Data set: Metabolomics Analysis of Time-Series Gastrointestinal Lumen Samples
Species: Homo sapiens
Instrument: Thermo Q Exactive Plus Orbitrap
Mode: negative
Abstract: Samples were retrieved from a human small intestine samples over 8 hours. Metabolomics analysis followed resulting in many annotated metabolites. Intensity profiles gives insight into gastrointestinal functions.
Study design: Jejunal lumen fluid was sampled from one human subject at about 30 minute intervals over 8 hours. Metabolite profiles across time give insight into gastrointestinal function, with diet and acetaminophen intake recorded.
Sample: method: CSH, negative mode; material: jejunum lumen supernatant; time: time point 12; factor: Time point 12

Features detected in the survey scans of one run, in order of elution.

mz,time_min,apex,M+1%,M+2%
850.5584,4.84,5.3e5,57,-
946.5763,4.84,3.6e5,48,-
344.1343,4.84,3.5e5,-,-
450.3131,4.84,2.6e5,-,-
932.5609,4.85,2.1e5,28,-
493.3585,4.85,1.6e5,-,-
212.0477,4.85,1.4e5,-,-
533.4214,4.86,2.5e5,26,-
116.0238,4.86,1.1e5,-,-
211.0660,4.86,1.0e5,-,-
198.0580,4.86,2.6e5,-,-
269.0873,4.86,2.3e5,-,-
139.0054,4.87,8.8e5,-,-
407.2820,4.87,2.3e5,-,-
197.0472,4.87,2.3e5,-,-
577.4123,4.87,2.1e5,-,-
405.2665,4.87,1.9e5,-,-
681.5063,4.87,1.3e5,-,-
142.9774,4.87,1.2e5,-,-
221.1535,4.87,1.2e5,-,-
416.2823,4.87,1.1e5,-,-
358.1499,4.88,1.1e6,-,-
184.0420,4.88,6.2e5,-,-
419.3184,4.88,4.5e5,-,-
803.5790,4.88,3.4e5,66,-
774.5712,4.88,3.3e5,-,-
876.5858,4.88,2.3e5,-,-
186.1122,4.88,2.2e5,-,-
612.3922,4.88,1.8e5,-,-
840.5295,4.88,1.6e5,54,-
126.3432,4.88,1.3e5,-,-
290.1750,4.88,1.3e5,-,-
775.5442,4.88,1.3e5,-,-
593.4403,4.88,1.2e5,-,-
764.5427,4.89,6.4e5,38,-
230.0478,4.89,6.2e5,-,-
714.5505,4.89,5.7e5,57,-
760.5561,4.89,4.5e5,49,-
298.1289,4.89,4.3e5,-,-
155.9454,4.89,3.4e5,-,-
